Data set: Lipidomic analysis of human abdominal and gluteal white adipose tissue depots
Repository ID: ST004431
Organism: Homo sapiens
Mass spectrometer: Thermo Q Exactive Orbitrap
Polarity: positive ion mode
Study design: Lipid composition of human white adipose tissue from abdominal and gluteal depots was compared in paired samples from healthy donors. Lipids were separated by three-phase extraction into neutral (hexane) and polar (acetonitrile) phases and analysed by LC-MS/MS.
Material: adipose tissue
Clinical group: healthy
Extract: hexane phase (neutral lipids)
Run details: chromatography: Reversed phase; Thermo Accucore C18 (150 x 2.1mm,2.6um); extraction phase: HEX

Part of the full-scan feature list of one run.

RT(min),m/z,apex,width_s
1.03,358.296,1.2e5,8
1.03,386.255,1.2e5,27
1.03,316.285,1.1e5,8
1.03,344.244,1.1e5,27
1.03,416.268,1.1e5,11
1.03,297.170,1.0e5,24
1.03,281.212,9.2e4,192
1.03,358.223,7.9e4,27
1.03,255.123,6.4e4,14
1.03,297.207,6.4e4,77
1.03,360.239,5.8e4,19
1.03,388.270,5.8e4,13
1.08,284.332,1.1e6,19
1.08,330.337,4.2e5,16
1.08,375.323,4.0e5,13
1.08,298.348,1.8e5,19
1.08,332.332,1.7e5,45
1.08,318.192,1.3e5,11
1.08,376.271,9.1e4,19
1.08,667.481,7.3e4,32
1.08,402.359,7.0e4,24
1.08,270.280,6.2e4,45
1.08,722.595,5.7e4,168
1.12,580.919,4.8e4,56
1.17,298.202,7.3e5,11
1.17,310.202,5.3e5,11
1.17,293.175,2.0e5,13
1.17,326.233,1.9e5,21
1.17,269.175,1.3e5,24
1.17,284.850,9.4e4,96
1.17,372.239,9.4e4,21
1.17,250.804,8.7e4,11
1.17,302.197,7.5e4,29
1.17,353.195,6.4e4,13
1.17,286.202,5.5e4,11
1.17,280.839,4.7e4,16
1.17,888.767,3.7e4,35
1.21,342.228,2.9e5,11
1.21,425.317,1.6e5,11
1.21,370.259,1.2e5,27
1.21,314.233,8.4e4,27
1.26,268.865,6.3e4,53
1.26,732.549,4.9e4,13
1.26,270.862,4.6e4,11
1.30,283.191,4.7e5,13
1.30,290.270,3.0e5,11
1.30,325.202,2.5e5,19
1.30,300.218,2.3e5,13
1.30,294.215,4.2e4,13
1.35,323.223,3.8e5,13
1.35,356.244,3.3e5,13
1.35,253.181,1.7e5,32
1.35,299.176,1.0e5,11
1.35,385.813,5.2e4,101
1.39,325.163,1.7e6,8
1.39,348.239,1.1e6,8
1.39,309.207,4.2e5,16
1.39,267.918,7.0e4,125
1.39,528.426,5.3e4,147
1.43,346.881,1.1e5,380
1.43,361.200,6.8e4,13
1.43,362.254,6.3e4,61
1.43,864.803,6.0e4,144
1.43,549.381,4.3e4,35
1.43,352.838,4.3e4,21
1.43,323.932,4.3e4,37
1.43,682.563,4.1e4,48
1.43,369.828,4.0e4,24
1.48,337.238,4.4e5,11
1.48,281.175,3.7e5,13
1.48,686.497,1.1e5,258
1.48,280.891,9.1e4,200
1.48,282.906,8.4e4,101
1.48,368.823,8.3e4,117
1.48,263.165,7.5e4,61
1.48,287.149,7.4e4,24
1.48,336.853,7.4e4,37
1.48,711.598,7.3e4,82
1.48,267.233,7.1e4,197
1.48,279.196,6.9e4,56
1.48,754.620,6.7e4,88
1.48,408.852,6.6e4,72
1.48,319.226,6.4e4,67
1.48,319.880,6.4e4,69
1.48,741.645,6.3e4,101
1.48,646.455,6.1e4,48
1.48,340.864,6.1e4,77
1.48,645.969,6.0e4,48
1.48,286.949,5.8e4,88
1.48,255.945,5.3e4,64
1.48,819.729,5.3e4,109
1.48,780.636,5.1e4,72
1.48,919.817,5.0e4,69
1.48,768.637,5.0e4,82
1.48,767.697,4.6e4,101
1.48,916.798,4.5e4,21
1.48,793.678,4.5e4,29
1.48,262.927,4.1e4,37
1.52,337.202,4.0e5,11
1.52,339.217,2.9e5,19
